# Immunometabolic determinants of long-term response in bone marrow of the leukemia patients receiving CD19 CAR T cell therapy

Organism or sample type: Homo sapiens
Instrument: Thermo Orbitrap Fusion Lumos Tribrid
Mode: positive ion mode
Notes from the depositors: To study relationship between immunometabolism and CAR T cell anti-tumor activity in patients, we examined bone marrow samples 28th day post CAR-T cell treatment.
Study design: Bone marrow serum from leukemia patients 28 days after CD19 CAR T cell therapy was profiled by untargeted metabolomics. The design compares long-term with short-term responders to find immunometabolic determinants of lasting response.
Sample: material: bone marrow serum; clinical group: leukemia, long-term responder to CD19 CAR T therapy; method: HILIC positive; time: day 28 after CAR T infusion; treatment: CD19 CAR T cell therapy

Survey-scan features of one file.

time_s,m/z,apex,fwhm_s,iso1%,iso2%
396,98.0964,2.8e5,5,-,-
396,145.9778,2.5e5,3,-,-
396,142.2614,2.3e5,4,-,-
396,509.2888,1.8e5,4,-,-
397,182.0578,1.5e6,4,-,-
397,267.1204,1.0e6,2,-,-
397,102.0549,6.2e5,6,-,-
397,203.1503,5.4e5,6,-,-
397,178.2878,4.2e5,5,-,-
397,310.2579,3.3e5,3,-,-
397,144.3400,3.0e5,6,-,-
397,120.0443,2.8e5,3,-,-
397,227.1278,2.2e5,2,-,-
397,143.8640,2.1e5,5,-,-
397,501.1343,8.2e5,6,23,-
397,309.1787,4.2e5,3,-,-
397,230.1392,1.8e5,3,-,-
399,309.1310,2.0e6,3,12,-
399,283.1629,5.1e5,5,-,-
399,269.1383,4.6e5,4,-,-
399,85.0284,4.2e5,3,-,-
399,325.1038,2.7e5,3,-,-
399,265.1046,2.4e5,2,-,-
399,287.1490,5.6e5,3,-,-
399,302.1964,2.0e5,3,-,-
399,220.1808,1.9e5,6,-,-
400,177.1347,3.3e5,6,-,-
400,184.0903,1.0e6,3,-,-
401,263.1391,6.8e5,3,-,-
401,460.2179,3.0e5,5,-,-
401,216.0543,2.2e5,4,-,-
401,156.0421,1.5e6,5,-,-
401,126.1025,1.0e6,3,-,-
401,109.0759,2.9e5,4,-,-
401,119.4771,1.8e5,5,-,-
402,287.0456,4.0e5,5,-,-
402,337.1871,1.9e5,6,-,-
403,74.0964,1.2e6,13,-,-
403,126.1364,6.5e5,29,-,-
403,114.0912,5.7e5,2,-,-
